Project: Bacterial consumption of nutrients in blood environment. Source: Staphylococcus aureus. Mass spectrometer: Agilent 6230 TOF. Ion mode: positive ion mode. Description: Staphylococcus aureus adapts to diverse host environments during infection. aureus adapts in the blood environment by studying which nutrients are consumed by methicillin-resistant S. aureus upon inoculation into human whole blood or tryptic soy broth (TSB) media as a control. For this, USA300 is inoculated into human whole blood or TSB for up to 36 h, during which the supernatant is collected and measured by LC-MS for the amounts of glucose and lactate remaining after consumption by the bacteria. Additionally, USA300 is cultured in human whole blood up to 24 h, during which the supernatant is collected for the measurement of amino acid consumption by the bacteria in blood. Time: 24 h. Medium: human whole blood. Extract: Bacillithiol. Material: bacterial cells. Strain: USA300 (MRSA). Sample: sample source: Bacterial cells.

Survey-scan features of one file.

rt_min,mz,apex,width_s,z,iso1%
18.41,329.157,7.9e3,39,-,-
18.43,295.208,1.7e4,62,-,-
18.43,305.113,1.2e4,73,-,-
18.43,172.089,9.5e3,12,-,-
18.44,113.047,1.1e4,130,-,-
18.46,221.111,2.9e4,57,-,-
18.46,278.202,1.6e4,9,-,-
18.46,273.079,1.1e4,24,-,-
18.48,185.595,1.1e4,32,-,-
18.49,279.106,1.3e4,11,-,-
18.49,142.069,1.1e4,89,-,-
18.49,276.095,8.9e3,11,-,-
18.51,74.526,1.4e4,12,-,-
18.51,291.100,1.0e4,61,-,-
18.53,288.112,1.2e4,107,-,-
18.53,327.126,1.0e4,10,-,-
18.54,145.006,8.2e3,28,-,-
18.56,175.031,9.1e3,20,-,-
18.58,215.115,2.5e4,66,-,-
18.58,321.028,9.1e3,47,-,-
18.58,362.979,8.5e3,51,-,-
18.58,299.094,8.1e3,8,-,-
18.59,319.138,8.8e3,14,-,-
18.64,170.074,1.5e4,64,-,-
18.66,269.117,4.9e4,54,-,-
18.66,210.101,2.5e4,86,-,-
18.66,291.105,9.8e3,6,-,-
18.66,352.954,9.4e3,13,-,-
18.68,173.031,2.9e4,58,-,-
18.69,281.129,1.1e4,12,-,-
18.69,254.110,9.8e3,14,-,-
18.69,204.125,9.3e3,156,-,-
18.71,270.117,1.1e4,11,-,-
18.71,219.056,9.4e3,148,-,-
18.73,158.010,1.1e4,39,-,-
18.76,272.099,1.1e4,30,-,-
18.76,147.000,9.2e3,31,-,-
18.78,295.206,1.7e4,22,-,-
18.78,278.205,1.6e4,11,-,-
18.78,277.105,1.2e4,18,-,-
18.78,204.027,8.0e3,10,-,-
18.79,302.973,1.1e4,67,-,-
18.79,224.105,9.0e3,72,-,-
18.81,233.074,1.8e4,66,-,-
18.83,228.095,2.7e4,13,-,-
18.83,280.168,1.1e4,20,-,-
18.83,252.989,1.0e4,32,-,-
18.84,236.108,1.1e4,7,-,-
18.84,266.108,8.6e3,22,-,-
18.86,299.100,8.2e3,9,-,-
18.88,322.190,1.6e4,10,-,-
18.89,199.092,1.2e4,16,-,-
18.89,327.132,1.2e4,12,-,-
18.91,241.089,3.4e4,7,-,-
18.91,281.123,1.2e4,30,-,-
18.91,256.112,8.0e3,12,-,-
18.93,254.111,1.0e4,5,-,-
18.93,266.104,8.5e3,11,-,-
18.93,323.155,8.4e3,15,-,-
18.93,316.977,7.7e3,22,-,-
18.94,132.080,3.0e4,48,-,-
18.94,246.122,1.5e4,202,-,-
18.94,175.041,1.0e4,19,-,-
18.94,276.092,9.4e3,14,-,-
18.96,277.109,1.1e4,9,-,-
18.98,206.155,4.0e4,198,2,27
18.98,154.071,8.0e3,22,-,-
18.98,276.995,7.9e3,8,-,-
18.99,319.140,8.8e3,16,-,-
19.01,280.174,1.2e4,13,-,-
19.01,178.120,1.1e4,22,-,-
19.03,327.126,1.1e4,5,-,-
19.04,196.094,1.6e4,170,-,-
19.04,307.114,1.5e4,12,-,-
19.04,172.091,9.2e3,11,-,-
19.04,321.026,8.7e3,22,-,-
19.06,216.090,8.5e3,13,-,-
19.08,182.097,2.2e4,117,-,-
19.08,285.112,1.7e4,108,-,-
19.08,291.102,1.1e4,19,-,-
19.08,352.957,1.0e4,147,-,-
19.08,150.571,7.9e3,293,-,-
19.11,296.156,7.9e3,32,-,-
19.13,276.088,9.4e3,12,-,-
19.14,322.185,1.7e4,33,-,-
19.16,235.104,1.5e4,12,-,-
19.16,266.110,8.2e3,12,-,-
19.18,200.007,2.0e4,73,-,-
19.18,322.189,1.3e4,8,-,-
19.18,273.085,1.1e4,8,-,-
19.18,325.156,7.9e3,13,-,-
19.19,295.206,2.0e4,40,-,-
19.19,92.067,1.6e4,30,-,-
19.19,276.991,8.7e3,30,-,-
19.21,233.079,1.8e4,11,-,-
19.21,337.056,1.1e4,6,-,-
19.21,294.013,1.0e4,300,-,-
19.21,319.140,8.6e3,10,-,-
19.23,297.148,1.1e4,11,-,-
19.23,236.118,1.0e4,17,-,-
